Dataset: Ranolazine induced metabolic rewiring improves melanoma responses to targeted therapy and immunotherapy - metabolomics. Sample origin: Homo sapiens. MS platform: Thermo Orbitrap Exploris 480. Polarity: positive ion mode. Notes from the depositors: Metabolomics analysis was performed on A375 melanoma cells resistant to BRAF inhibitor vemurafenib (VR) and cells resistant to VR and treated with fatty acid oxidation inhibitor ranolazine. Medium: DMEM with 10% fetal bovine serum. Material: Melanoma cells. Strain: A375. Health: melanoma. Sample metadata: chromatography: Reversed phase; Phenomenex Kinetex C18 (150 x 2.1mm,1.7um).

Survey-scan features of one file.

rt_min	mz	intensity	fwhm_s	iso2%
1.88	174.957	9.7e4	4	-
1.88	112.967	9.6e4	5	-
1.88	178.991	8.2e4	9	-
1.88	303.058	7.9e4	8	-
1.88	217.034	6.8e4	42	-
1.88	335.106	6.8e4	1	-
1.88	260.149	6.6e4	3	-
1.88	140.996	6.5e4	4	-
1.88	119.528	6.0e4	6	-
1.88	181.988	6.0e4	3	-
1.88	212.165	4.2e4	3	-
1.89	223.988	5.6e5	11	-
1.89	113.017	2.2e5	5	-
1.89	98.014	2.1e5	5	-
1.89	141.983	1.0e5	3	-
1.89	287.146	9.9e4	1	-
1.89	419.264	9.2e4	2	-
1.89	237.109	9.0e4	6	-
1.89	209.117	8.3e4	11	-
1.89	224.989	7.8e4	7	-
1.89	399.199	6.5e4	3	-
1.89	336.202	6.4e4	2	-
1.89	225.112	6.3e4	7	-
1.89	469.241	6.1e4	2	-
1.89	251.185	7.9e5	2	-
1.89	109.522	4.1e5	3	-
1.89	259.154	1.4e5	9	-
1.89	112.520	1.4e5	3	-
1.89	295.151	1.2e5	4	-
1.89	223.169	1.1e5	2	-
1.89	112.518	7.6e4	1	-
1.89	359.170	6.0e4	1	-
1.89	295.212	5.4e4	1	-
1.89	116.107	5.1e4	5	-
1.89	132.531	1.2e5	4	-
1.89	171.102	1.1e5	6	-
1.89	271.079	7.2e4	2	-
1.89	182.962	6.1e4	6	-
1.89	155.993	5.6e4	4	-
1.90	264.196	3.9e5	1	-
1.90	90.008	2.5e5	5	-
1.90	81.070	2.2e5	2	-
1.90	188.201	1.8e5	1	-
1.90	191.034	1.5e5	1	-
1.90	271.151	1.5e5	2	-
1.90	244.095	1.3e5	1	-
1.90	140.068	1.1e5	6	-
1.90	284.058	1.1e5	1	-
1.90	265.070	1.0e5	1	-
1.90	321.131	7.2e4	2	-
1.90	316.176	6.8e4	3	-
1.90	365.157	5.4e4	5	-
1.90	381.152	4.6e4	2	-
1.90	441.246	4.8e5	3	-
1.90	190.034	4.7e5	1	-
1.90	273.097	1.5e5	85	-
1.90	383.204	1.4e5	9	-
1.90	238.141	1.4e5	1	-
1.90	97.065	1.2e5	4	-
1.90	201.112	1.2e5	2	-
1.90	401.253	1.1e5	2	-
1.90	293.136	1.1e5	4	-
1.90	271.115	1.0e5	4	-
1.90	445.277	8.3e4	2	-
1.90	288.181	7.7e4	4	-
1.90	311.146	7.4e4	7	-
1.90	277.105	7.1e4	2	-
1.90	155.143	6.8e4	4	-
1.90	325.162	6.7e4	9	-
1.90	230.139	5.8e4	4	-
1.90	417.212	5.2e4	9	-
1.90	90.977	4.4e4	2	-
1.91	269.136	4.8e5	2	-
1.91	456.126	2.3e5	1	-
1.91	198.149	2.0e5	2	-
1.91	99.014	1.7e5	3	-
1.91	216.159	1.5e5	1	-
1.91	249.069	1.5e5	1	-
1.91	171.102	1.4e5	5	-
1.91	262.238	1.3e5	1	-
1.91	272.149	9.3e4	2	-
1.91	255.123	7.4e4	3	-
1.91	286.165	7.2e4	2	-
1.91	309.131	6.6e4	4	-
1.91	397.183	6.3e4	7	-
1.91	379.173	5.9e4	4	-
1.91	138.055	5.5e4	4	-
1.91	401.217	5.2e4	2	-
1.91	439.230	5.1e4	4	-
1.91	339.141	4.0e5	3	-
1.91	327.217	2.5e5	2	-
1.91	334.186	1.9e5	3	-
1.91	158.190	1.4e5	1	-
1.91	165.091	1.3e5	5	-
1.91	299.149	1.2e5	3	-
1.91	315.180	9.4e4	4	-
1.91	369.189	6.3e4	8	-
1.91	385.184	4.6e4	3	-
1.91	187.152	4.2e4	2	-
1.92	260.222	5.7e5	2	-
1.92	267.156	1.8e5	3	-
1.92	227.164	1.7e5	3	-
1.92	482.361	1.5e5	5	-
1.92	291.196	1.4e5	2	-
1.92	337.162	1.3e5	4	-
1.92	309.206	1.0e5	3	-
1.92	291.120	9.6e4	2	-
1.92	332.207	8.3e4	3	-
1.92	193.122	6.7e4	9	-
1.92	339.178	5.7e4	5	-
1.92	199.133	5.6e4	8	-
1.92	149.109	5.4e4	1	-
1.92	346.186	5.1e4	2	-
1.92	244.227	8.7e5	1	-
1.92	345.227	5.7e5	2	-
1.92	128.107	1.5e5	4	-
1.92	413.266	1.5e5	7	-
1.92	239.128	9.7e4	6	-
1.92	257.138	8.7e4	4	-
1.92	351.141	5.9e4	4	-
1.92	390.212	5.8e4	2	-
1.92	423.199	5.6e4	3	-
1.92	228.159	5.3e4	1	-
1.92	109.524	4.3e4	2	-
1.93	114.073	8.2e5	7	-
1.93	186.149	3.4e5	83	-
1.93	229.141	2.8e5	2	-
1.93	274.165	2.1e5	2	-
1.93	199.169	1.3e5	4	-
1.93	239.164	1.1e5	8	-
1.93	208.131	1.1e5	2	-
1.93	226.217	1.1e5	6	-
1.93	313.163	9.2e4	6	-
1.93	395.204	9.0e4	3	-
1.93	139.075	8.4e4	12	-
1.93	123.081	8.2e4	11	-
1.93	351.178	8.0e4	4	-
1.93	383.168	7.1e4	2	-
1.93	279.232	6.3e4	13	-
1.93	151.075	5.4e4	2	-
1.93	318.191	4.6e4	2	-
1.93	437.215	4.6e4	2	-
1.93	267.196	4.2e4	2	-
1.93	279.120	1.6e5	2	-
1.93	136.076	8.5e4	3	-
1.93	302.196	6.7e4	5	-
1.93	155.993	6.1e4	2	-
1.93	235.133	5.4e4	2	-
1.93	387.201	5.4e4	1	-
1.93	528.309	5.4e4	3	-
1.93	791.562	4.8e4	2	-
1.93	309.227	5.0e5	2	-
1.93	331.209	3.9e5	2	-
1.93	211.133	1.6e5	4	-
1.93	142.123	1.6e5	3	-
1.93	326.254	1.1e5	2	-
1.93	279.157	1.1e5	4	-
1.93	195.138	1.1e5	9	-
1.93	315.264	1.0e5	2	-
1.93	281.247	9.4e4	81	-
1.93	251.125	9.4e4	4	-
1.93	395.168	8.2e4	4	-
1.93	146.081	4.9e4	2	-
1.93	207.099	4.7e4	2	-
1.93	281.175	4.4e4	2	-
1.94	313.237	1.1e5	2	-
1.94	359.327	9.8e4	1	-
1.94	239.089	8.0e4	2	-
1.94	177.127	7.9e4	2	-
1.94	246.170	7.5e4	2	-
1.94	269.175	7.4e4	6	-
1.94	223.133	7.2e4	9	-
1.94	302.269	7.2e4	1	-
1.94	432.258	5.2e4	2	-
1.94	109.101	8.8e5	2	-
1.94	212.164	3.1e5	2	-
1.94	269.138	2.3e5	8	-
1.94	167.107	1.6e5	9	-
1.94	89.060	1.5e5	2	-
1.94	334.295	1.0e5	1	-
1.94	332.170	9.5e4	2	-
1.94	195.102	6.2e4	6	-
1.94	180.159	6.1e4	1	-
1.94	409.183	6.1e4	6	-
1.94	101.096	5.8e4	3	-
1.94	435.295	5.4e4	2	-
1.94	304.175	4.5e4	2	-
1.94	156.138	4.2e4	2	-
1.95	127.112	4.5e5	2	-
1.95	107.070	3.5e5	2	-
1.95	230.175	2.8e5	2	-
1.95	145.122	1.9e5	2	-
1.95	252.157	1.2e5	1	-
1.95	111.081	7.7e4	10	-
1.95	262.165	6.9e4	2	-
1.95	367.209	7.8e5	2	-
1.95	327.217	5.0e5	2	-
1.95	207.159	2.2e5	4	-
1.95	283.151	1.7e5	1	-
1.95	401.217	1.0e5	2	-
1.95	376.233	1.0e5	2	-
1.95	307.151	5.8e4	2	-
1.95	143.034	4.4e4	2	-
1.96	211.169	4.8e5	2	-
1.96	251.162	3.9e5	2	-
1.96	349.258	2.2e5	2	-
1.96	193.159	1.4e5	1	-
1.96	243.159	1.4e5	2	-
1.96	381.188	1.2e5	4	-
1.96	242.175	1.1e5	1	-
1.96	179.107	1.0e5	10	-
1.96	502.293	9.1e4	7	-
1.96	436.355	7.2e4	7	-
1.96	452.314	6.2e4	5	-
1.96	251.201	5.6e4	4	-
1.96	141.995	5.3e4	2	-
1.96	179.103	5.2e4	2	-
1.96	378.249	4.7e4	3	-
1.96	225.185	4.6e4	1	-
1.96	233.078	1.7e5	2	-
1.96	126.972	1.1e5	14	-
1.96	287.185	9.7e4	1	-
1.96	244.154	8.9e4	2	-
1.96	180.990	8.5e4	7	-
1.96	615.409	8.3e4	6	-
1.96	153.127	8.0e4	5	-
1.96	125.096	7.7e4	12	-
1.96	179.064	7.0e4	10	-
1.96	341.195	6.9e4	8	-
1.96	544.340	6.6e4	4	-
1.96	436.254	6.6e4	1	-
1.96	619.361	6.1e4	6	-
1.97	183.078	7.8e5	2	-
1.97	725.557	2.3e5	11	-
1.97	297.242	1.6e5	86	-
1.97	143.107	9.6e4	5	-
1.97	237.149	9.5e4	6	-
1.97	155.047	7.4e4	1	-
1.97	211.096	6.6e4	1	-
1.97	133.079	6.4e4	13	-
1.97	253.180	6.4e4	4	-
1.97	270.243	5.5e4	16	-
1.97	90.008	2.6e5	2	-
1.97	129.128	1.4e5	2	-
1.97	438.298	1.1e5	4	-
1.97	221.154	7.8e4	5	-
1.97	241.180	7.5e4	9	-
1.97	268.063	7.2e4	1	-
1.97	201.149	6.9e4	1	-
1.97	762.529	5.8e4	3	-
1.97	86.060	5.1e4	4	-
1.97	117.960	4.9e4	2	-
1.98	335.106	6.2e5	1	-
1.98	455.168	5.7e5	1	-
1.98	160.043	3.5e5	1	-
1.98	216.196	2.6e5	1	-
1.98	176.071	2.0e5	1	-
1.98	320.258	1.6e5	1	-
1.98	167.999	1.4e5	8	-
1.98	101.035	1.2e5	2	-
1.98	183.138	1.0e5	8	-
1.98	112.520	8.2e4	3	-
1.98	111.117	6.9e4	1	-
1.98	323.146	6.4e4	2	-
1.98	213.185	5.7e4	3	-
1.98	290.269	6.8e5	2	-
1.98	450.212	4.6e5	2	-
1.98	200.165	4.1e5	2	-
1.98	301.285	3.9e5	2	-
1.98	316.285	3.9e5	2	-
1.98	408.258	2.9e5	5	-
1.98	433.186	2.2e5	1	-
1.98	687.216	2.1e5	3	-
1.98	318.191	1.9e5	2	-
1.98	384.296	1.8e5	2	-
1.98	318.300	1.7e5	1	-
1.98	415.233	1.5e5	2	-
1.98	494.361	1.4e5	5	-
1.98	225.149	1.0e5	6	-
1.98	258.206	1.0e5	2	-
1.98	450.270	1.0e5	2	-
1.98	241.144	1.0e5	11	-
1.98	455.225	8.2e4	2	-
1.98	199.132	7.9e4	4	-
1.98	222.146	7.8e4	1	-
1.98	526.314	7.8e4	4	-
1.98	265.201	7.4e4	1	-
1.98	415.763	6.7e4	4	-
1.98	285.170	6.2e4	4	-
1.98	400.766	5.9e4	3	-
1.98	240.232	5.8e4	1	-
1.98	110.009	5.7e4	2	-
1.98	266.173	2.7e5	1	-
1.98	367.269	1.5e5	1	-
1.98	419.756	1.3e5	4	-
1.98	389.251	1.3e5	2	-
1.98	239.128	1.1e5	3	-
1.98	344.289	1.0e5	4	-
1.98	327.180	8.8e4	3	-
1.98	149.988	7.1e4	9	-
1.98	69.070	7.1e4	2	-
1.98	357.302	7.1e4	3	-
1.98	399.740	7.0e4	4	-
1.98	773.528	6.8e4	2	-
1.98	279.159	6.8e4	2	-
1.98	137.096	6.6e4	3	-
1.99	414.333	3.7e5	2	-
1.99	110.071	3.2e5	2	-
1.99	101.071	3.0e5	1	-
1.99	420.764	2.4e5	4	-
1.99	115.050	1.6e5	2	-
1.99	367.173	1.4e5	2	-
1.99	140.082	1.3e5	2	-
1.99	250.619	1.3e5	1	-
1.99	87.081	1.3e5	4	-
1.99	181.122	1.2e5	4	-
1.99	183.988	7.5e4	12	-
1.99	207.124	7.3e4	2	-
1.99	152.016	6.4e4	2	-
1.99	478.330	5.9e4	2	-
1.99	518.322	5.7e4	3	-
1.99	207.138	5.5e4	10	-
1.99	139.112	5.1e4	2	-
1.99	496.340	8.6e5	4	-
1.99	186.222	7.3e5	2	-
1.99	399.764	3.5e5	5	-
1.99	369.264	2.3e5	2	-
1.99	195.993	1.9e5	11	-
1.99	394.242	1.6e5	5	-
1.99	352.793	1.4e5	4	-
1.99	769.557	1.1e5	4	-
1.99	155.993	9.5e4	4	-
1.99	135.080	9.3e4	1	-
1.99	790.558	8.9e4	9	-
1.99	371.316	8.4e4	6	-
1.99	726.561	8.2e4	5	-
1.99	786.539	7.4e4	1	-
1.99	759.039	6.8e4	2	-
1.99	173.128	5.7e4	2	-
2.00	422.311	8.9e5	2	-
2.00	171.149	4.7e5	91	-
2.00	335.222	4.2e5	1	-
2.00	480.345	2.9e5	6	-
2.00	151.112	2.9e5	2	-
2.00	334.295	2.7e5	2	-
2.00	119.014	2.6e5	7	-
2.00	254.248	2.6e5	3	-
2.00	317.211	2.2e5	1	-
2.00	781.556	2.1e5	11	-
2.00	362.217	1.4e5	2	-
2.00	443.241	1.4e5	1	-
2.00	199.180	1.3e5	26	-
2.00	795.573	1.1e5	4	-
2.00	431.756	1.1e5	4	-
2.00	257.175	1.0e5	2	-
2.00	718.595	8.5e4	3	-
2.00	253.144	8.3e4	8	-
2.00	111.968	7.7e4	19	-
2.00	621.304	7.3e4	3	-
2.00	374.217	7.0e4	2	-
2.00	418.748	6.6e4	3	-
2.00	88.509	3.1e5	98	-
2.00	158.096	1.8e5	41	-
2.00	301.201	1.2e5	2	-
2.00	297.168	1.2e5	1	-
2.00	255.159	1.1e5	6	-
2.00	420.258	1.1e5	5	-
2.00	400.748	1.0e5	2	-
2.00	283.190	9.1e4	7	-
2.00	105.520	6.5e4	2	-
2.00	804.552	6.4e4	4	-
2.00	760.540	5.6e4	4	-
2.01	407.756	6.7e5	5	-
2.01	84.510	5.2e5	4	-
2.01	393.740	3.3e5	5	-
2.01	406.748	2.9e5	5	-
2.01	99.014	2.1e5	8	-
2.01	269.102	1.6e5	1	-
2.01	116.524	1.5e5	6	-
2.01	375.144	1.3e5	1	-
2.01	293.196	1.1e5	1	-
2.01	69.045	1.0e5	6	-
2.01	315.178	9.7e4	1	-
2.01	415.261	9.7e4	4	-
2.01	401.245	9.2e4	5	-
2.01	152.995	8.6e4	9	-
2.01	112.112	8.5e4	13	-
2.01	281.175	8.4e4	1	-
2.01	184.133	7.1e4	2	-
2.01	413.756	6.0e4	2	-
2.01	90.008	3.0e5	3	-
2.01	205.017	1.2e5	4	-
2.01	87.177	8.6e4	4	-
2.01	299.183	8.2e4	7	-
2.01	203.091	7.6e4	6	-
2.02	288.290	2.6e5	2	-
2.02	200.237	1.4e5	2	-
2.02	227.201	9.7e4	3	-
2.02	89.787	3.6e5	1	-
2.02	751.882	1.6e5	2	-
